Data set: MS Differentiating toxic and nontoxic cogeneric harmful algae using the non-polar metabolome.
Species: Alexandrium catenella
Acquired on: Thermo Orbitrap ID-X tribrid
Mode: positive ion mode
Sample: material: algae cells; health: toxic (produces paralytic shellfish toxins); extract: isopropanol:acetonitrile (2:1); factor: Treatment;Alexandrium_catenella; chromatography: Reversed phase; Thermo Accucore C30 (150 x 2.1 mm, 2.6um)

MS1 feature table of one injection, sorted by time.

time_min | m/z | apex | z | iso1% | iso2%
8.36 | 391.284 | 4.4e6 | - | - | -
8.36 | 1868.503 | 3.8e6 | 1 | 147 | -
8.36 | 1034.902 | 1.7e6 | - | - | -
8.36 | 892.833 | 1.1e6 | - | - | -
8.36 | 1069.899 | 6.5e5 | - | - | -
8.37 | 1002.848 | 2.4e6 | 1 | 63 | 32
8.37 | 1905.584 | 1.2e6 | 1 | 170 | -
8.37 | 1931.600 | 1.1e6 | 1 | 146 | 65
8.37 | 1939.581 | 7.9e5 | 1 | 127 | -
8.38 | 953.757 | 3.9e6 | 1 | 65 | -
8.38 | 1003.772 | 5.7e5 | - | - | -
8.38 | 996.749 | 5.6e5 | - | - | -
8.39 | 835.759 | 8.7e5 | - | - | -
8.39 | 886.786 | 6.1e5 | 1 | 70 | -
8.39 | 478.389 | 4.5e6 | 1 | 33 | -
8.39 | 492.405 | 1.8e6 | 1 | 28 | -
8.39 | 1126.880 | 1.1e6 | 1 | 101 | 47
8.39 | 956.776 | 9.7e5 | - | - | -
8.40 | 956.864 | 2.3e6 | 1 | 62 | -
8.40 | 1026.849 | 1.8e6 | 1 | 69 | 18
8.40 | 877.726 | 1.6e6 | - | - | -
8.40 | 1020.896 | 1.6e6 | 1 | 77 | 28
8.40 | 903.742 | 1.3e6 | 1 | 60 | -
8.40 | 1832.572 | 1.1e6 | 1 | 81 | -
8.40 | 955.773 | 9.9e5 | - | - | -
8.40 | 1034.911 | 8.9e5 | 1 | 101 | -
8.40 | 953.826 | 8.2e5 | - | - | -
8.40 | 1858.585 | 6.3e5 | 1 | 48 | -
8.41 | 942.849 | 3.4e6 | - | - | -
8.41 | 968.864 | 3.2e6 | 1 | 73 | 20
8.41 | 860.770 | 2.9e6 | 1 | 67 | 13
8.41 | 1780.541 | 1.4e6 | 1 | 82 | 98
8.41 | 983.883 | 1.3e6 | 1 | 48 | -
8.41 | 1806.556 | 1.1e6 | - | - | -
8.41 | 1114.901 | 1.1e6 | - | - | -
8.41 | 1762.500 | 8.5e5 | - | - | -
8.41 | 1753.522 | 6.1e5 | 1 | 163 | -
8.41 | 1070.912 | 6.1e5 | - | - | -
8.42 | 1760.492 | 9.3e5 | - | - | -
8.43 | 875.781 | 5.3e6 | 1 | 62 | -
8.43 | 904.833 | 4.4e6 | 1 | 66 | -
8.43 | 1684.462 | 4.0e6 | 1 | 117 | 73
8.43 | 1755.537 | 3.7e6 | 1 | 124 | 80
8.43 | 1703.507 | 2.8e6 | 1 | 121 | -
8.43 | 1729.522 | 2.7e6 | 1 | 127 | 95
8.43 | 890.817 | 1.8e6 | - | - | -
8.44 | 1677.491 | 2.0e6 | 1 | 132 | -
8.44 | 1813.535 | 1.0e6 | - | - | -
8.45 | 854.759 | 1.3e6 | - | - | -
8.45 | 1810.538 | 1.0e6 | 1 | 101 | -
8.47 | 889.797 | 1.5e6 | 1 | 77 | -
8.47 | 855.845 | 7.0e5 | - | - | -
8.47 | 841.783 | 6.6e5 | - | - | -
8.48 | 577.519 | 4.1e6 | 1 | 42 | -
8.48 | 603.535 | 2.7e6 | 1 | 41 | -
8.48 | 853.785 | 9.8e5 | - | - | -
8.49 | 1658.508 | 3.6e6 | 1 | 27 | -
8.49 | 173.448 | 2.8e6 | - | - | -
8.49 | 831.742 | 7.0e5 | - | - | -
8.49 | 816.085 | 5.8e5 | - | - | -
8.50 | 523.472 | 5.4e6 | 1 | 39 | -
8.50 | 1658.446 | 5.2e6 | 1 | 106 | 69
8.50 | 1632.431 | 4.6e6 | 1 | 136 | 73
8.50 | 1943.523 | 4.3e6 | 1 | 124 | -
8.50 | 1024.833 | 2.3e6 | 1 | 57 | -
8.50 | 855.763 | 1.7e6 | - | - | -
8.50 | 1850.959 | 8.6e5 | - | - | -
8.50 | 1575.444 | 1.2e6 | - | - | -
8.50 | 1281.962 | 1.1e6 | - | - | -
8.51 | 1942.522 | 2.1e6 | - | - | -
8.51 | 1213.032 | 1.1e6 | 1 | 76 | -
8.52 | 878.817 | 2.8e6 | 1 | 66 | -
8.52 | 1140.916 | 2.5e6 | 1 | 70 | -
8.52 | 1606.416 | 1.3e6 | - | - | -
8.52 | 864.801 | 1.3e6 | - | - | -
8.52 | 801.695 | 8.8e5 | 1 | 79 | -
8.52 | 883.794 | 7.8e5 | - | - | -
8.52 | 1115.904 | 6.2e5 | - | - | -
8.53 | 866.817 | 5.4e6 | 1 | 69 | 21
8.53 | 880.833 | 3.4e6 | 1 | 61 | -
8.53 | 908.807 | 2.9e6 | 1 | 58 | 24
8.53 | 970.879 | 1.7e6 | - | - | -
8.53 | 863.781 | 1.6e6 | - | - | -
8.53 | 1001.836 | 1.4e6 | 1 | 44 | -
8.53 | 975.820 | 1.0e6 | - | - | -
8.53 | 852.793 | 9.8e5 | - | - | -
8.54 | 1731.536 | 3.5e6 | 1 | 124 | 70
8.54 | 896.770 | 3.2e6 | 1 | 52 | -
8.54 | 895.758 | 1.4e6 | - | - | -
8.54 | 930.849 | 1.4e6 | 1 | 72 | -
8.54 | 886.786 | 1.2e6 | 1 | 76 | -
8.54 | 1687.472 | 1.0e6 | - | - | -
8.54 | 927.811 | 9.9e5 | - | - | -
8.54 | 1755.537 | 9.0e5 | - | - | -
8.54 | 575.503 | 8.5e5 | - | - | -
8.55 | 961.890 | 9.0e5 | - | - | -
8.55 | 1736.492 | 8.4e5 | 1 | 118 | 64
8.55 | 1758.554 | 5.7e5 | - | - | -
8.56 | 972.802 | 4.9e6 | 1 | 85 | -
8.56 | 1000.833 | 1.7e6 | - | - | -
8.56 | 968.864 | 1.5e6 | 1 | 69 | -
8.56 | 1710.477 | 1.5e6 | 1 | 112 | 60
8.56 | 921.713 | 6.0e5 | - | - | -
8.57 | 902.818 | 2.8e6 | 1 | 66 | -
8.57 | 1076.864 | 1.5e6 | 1 | 63 | 21
8.58 | 728.659 | 1.1e6 | 1 | 55 | -
8.58 | 903.741 | 9.8e5 | 1 | 68 | -
8.59 | 1147.888 | 1.3e6 | 1 | 97 | 44
8.59 | 982.880 | 9.6e5 | 1 | 76 | -
8.59 | 1092.917 | 8.9e5 | 1 | 79 | -
8.59 | 1227.026 | 6.6e5 | 1 | 75 | -
8.60 | 1116.917 | 1.4e6 | 1 | 67 | 35
8.60 | 814.620 | 1.1e6 | - | - | -
8.60 | 1213.011 | 7.0e5 | 1 | 91 | -
8.60 | 458.420 | 6.8e5 | 1 | 34 | -
8.61 | 1224.990 | 5.1e6 | 1 | 90 | 46
8.61 | 1159.866 | 4.9e6 | 1 | 81 | 32
8.61 | 1182.942 | 1.5e6 | 1 | 83 | 46
8.61 | 1239.005 | 3.8e6 | 1 | 105 | 47
8.61 | 894.755 | 2.9e6 | 1 | 50 | -
8.61 | 1133.851 | 2.5e6 | 1 | 85 | 35
8.61 | 896.770 | 2.4e6 | 1 | 56 | -
8.61 | 868.740 | 2.1e6 | 1 | 54 | -
8.61 | 968.770 | 1.4e6 | - | - | -
8.61 | 794.724 | 1.1e6 | 1 | 49 | -
8.61 | 846.755 | 7.8e5 | 1 | 48 | -
8.61 | 1067.904 | 5.6e5 | - | - | -
8.62 | 1198.974 | 3.2e6 | 1 | 92 | 47
8.62 | 1212.989 | 2.3e6 | 1 | 100 | 38
8.62 | 1985.648 | 8.2e5 | 1 | 150 | 99
8.62 | 905.837 | 6.4e5 | - | - | -
8.63 | 862.786 | 5.1e6 | 1 | 68 | 20
8.63 | 976.833 | 3.9e6 | 1 | 87 | -
8.63 | 960.886 | 2.5e6 | - | - | -
8.63 | 980.855 | 5.7e5 | - | - | -
8.64 | 970.880 | 2.0e6 | 1 | 82 | 23
8.64 | 905.757 | 8.7e5 | - | - | -
8.65 | 910.823 | 3.7e6 | 1 | 72 | 22
8.65 | 984.895 | 1.2e6 | 1 | 79 | 25
8.65 | 992.864 | 7.7e5 | 1 | 51 | -
8.65 | 980.901 | 7.3e5 | 1 | 73 | -
8.66 | 1781.554 | 3.9e6 | 1 | 120 | 73
8.66 | 978.848 | 3.0e6 | 1 | 63 | -
8.66 | 1807.569 | 2.0e6 | 1 | 120 | 81
8.66 | 884.807 | 1.9e6 | 1 | 82 | 30
8.66 | 1006.880 | 1.1e6 | 1 | 60 | -
8.66 | 1066.901 | 9.0e5 | - | - | -
8.66 | 1786.509 | 8.2e5 | 1 | 113 | -
8.66 | 1119.936 | 7.0e5 | - | - | -
8.66 | 1761.496 | 5.6e5 | 1 | 88 | -
8.67 | 955.772 | 5.2e6 | 1 | 65 | 22
8.67 | 1755.539 | 2.0e6 | 1 | 110 | 82
8.67 | 1883.601 | 1.1e6 | 1 | 154 | 100
8.68 | 1857.585 | 4.0e6 | 1 | 159 | -
8.68 | 173.449 | 7.9e5 | - | - | -
8.68 | 966.849 | 7.6e5 | 1 | 71 | -
8.69 | 836.771 | 3.8e6 | 1 | 50 | 17
8.69 | 1837.528 | 2.3e6 | 1 | 47 | 26
8.69 | 974.817 | 1.5e6 | 1 | 69 | -
8.69 | 1862.541 | 1.2e6 | 1 | 92 | 73
8.69 | 945.731 | 8.5e5 | 1 | 63 | -
8.69 | 997.744 | 8.0e5 | 1 | 49 | 29
8.70 | 1836.525 | 1.2e6 | - | - | -
8.70 | 1788.516 | 8.1e5 | 1 | 45 | -
8.71 | 898.786 | 4.6e6 | 1 | 56 | -
8.71 | 981.868 | 1.4e6 | - | - | -
8.71 | 810.755 | 7.1e5 | 1 | 72 | -
8.71 | 965.828 | 5.7e5 | 1 | 61 | -
8.72 | 754.729 | 1.1e6 | 1 | 47 | -
8.72 | 1957.575 | 6.9e5 | 1 | 129 | -
8.72 | 1909.617 | 2.5e6 | 1 | 156 | 96
8.72 | 371.316 | 1.5e6 | - | - | -
8.72 | 1113.962 | 1.1e6 | 1 | 29 | -
8.72 | 1935.633 | 1.1e6 | 1 | 125 | 91
8.72 | 1145.951 | 9.6e5 | 1 | 49 | -
8.72 | 1044.895 | 8.2e5 | 1 | 47 | -
8.72 | 1914.572 | 7.1e5 | 1 | 176 | 92
8.72 | 1052.864 | 5.8e5 | 1 | 75 | -
8.73 | 922.787 | 2.7e6 | 1 | 58 | -
8.73 | 1098.942 | 1.3e6 | 1 | 90 | 37
8.73 | 896.771 | 1.1e6 | - | - | -
8.73 | 1112.958 | 9.7e5 | - | - | -
8.73 | 1058.911 | 9.3e5 | 1 | 79 | -
8.73 | 868.738 | 7.1e5 | - | - | -
8.73 | 968.771 | 5.6e5 | - | - | -
8.74 | 1987.663 | 1.7e6 | 1 | 159 | -
8.74 | 1033.819 | 8.5e5 | 1 | 72 | 22
8.75 | 1961.647 | 1.2e6 | 1 | 129 | 105
8.76 | 1046.911 | 4.4e6 | 1 | 81 | 33
8.76 | 1060.927 | 3.5e6 | 1 | 77 | 33
8.76 | 1030.880 | 1.5e6 | 1 | 32 | 46
8.76 | 1144.948 | 1.2e6 | - | - | -
8.76 | 1089.952 | 9.0e5 | - | - | -
8.76 | 1023.778 | 7.8e5 | 1 | 69 | -
8.76 | 1118.932 | 6.5e5 | - | - | -
8.76 | 279.159 | 5.9e5 | 1 | 20 | -
8.77 | 981.788 | 3.8e6 | 1 | 69 | 26
8.77 | 1068.917 | 1.0e6 | 1 | 65 | 28
8.77 | 1026.848 | 9.4e5 | 1 | 66 | -
8.78 | 478.389 | 5.5e6 | 1 | 34 | -
